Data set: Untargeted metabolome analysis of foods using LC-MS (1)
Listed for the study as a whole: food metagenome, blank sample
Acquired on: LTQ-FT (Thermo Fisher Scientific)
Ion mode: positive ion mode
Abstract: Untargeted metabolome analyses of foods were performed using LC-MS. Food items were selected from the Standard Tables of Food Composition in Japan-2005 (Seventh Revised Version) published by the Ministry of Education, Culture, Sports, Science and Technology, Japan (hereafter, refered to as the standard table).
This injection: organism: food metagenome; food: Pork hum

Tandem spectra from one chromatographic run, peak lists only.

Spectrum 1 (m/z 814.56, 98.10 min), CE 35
  249.35 9
  279.09 4
  281.35 5
  283.27 6
  284.41 8
  308.85 7
  344.87 6
  482.34 5
  565.35 5
  652.35 3
  730.04 3
  770.65 17
  771.58 11
  774.25 7
  782.75 4
  783.88 4
  787.14 7
  796.56 100

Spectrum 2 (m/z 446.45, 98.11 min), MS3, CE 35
  292.40 100
  300.52 3

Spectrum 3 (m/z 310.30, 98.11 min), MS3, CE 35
  108.98 34
  135.30 62
  149.04 21
  199.94 51
  277.33 84
  292.38 100

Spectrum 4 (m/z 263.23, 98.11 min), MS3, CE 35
  93.05 7
  113.07 8
  120.95 19
  123.26 13
  133.03 12
  137.16 11
  147.19 5
  151.01 11
  162.90 9
  175.18 23
  189.18 13
  205.17 5
  235.30 4
  245.24 100

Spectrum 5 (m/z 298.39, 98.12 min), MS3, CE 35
  93.06 6
  121.23 9
  280.35 100

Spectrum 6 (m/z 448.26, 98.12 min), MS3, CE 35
  138.89 12
  155.01 8
  292.13 28
  293.25 58
  294.25 100
  321.21 23
  377.57 21
  420.16 6

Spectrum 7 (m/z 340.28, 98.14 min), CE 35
  121.24 5
  126.93 5
  140.11 6
  142.04 6
  147.09 8
  161.07 9
  163.00 10
  165.11 7
  179.15 10
  184.00 17
  205.01 7
  245.27 36
  263.28 63
  280.34 22
  281.39 6
  298.46 77
  304.32 17
  322.35 100

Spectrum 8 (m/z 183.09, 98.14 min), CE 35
  110.91 3
  129.02 11
  146.90 52
  164.88 100

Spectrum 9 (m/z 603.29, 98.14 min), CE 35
  269.22 8
  287.35 27
  294.22 12
  317.08 10
  361.52 100
  386.36 11
  543.25 39
  547.25 35
  570.76 7
  585.45 10

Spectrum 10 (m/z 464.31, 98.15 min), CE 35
  310.44 26
  446.37 100

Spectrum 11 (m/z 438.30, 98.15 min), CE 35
  266.22 3
  284.60 36
  285.43 30
  381.44 3
  383.71 5
  420.34 54
  421.36 100

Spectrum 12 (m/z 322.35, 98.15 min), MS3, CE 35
  147.07 16
  153.95 19
  167.03 8
  177.11 28
  192.35 10
  196.13 21
  206.12 27
  208.21 8
  245.39 28
  262.38 25
  263.33 96
  266.18 5
  280.33 64
  304.51 100
  320.45 16
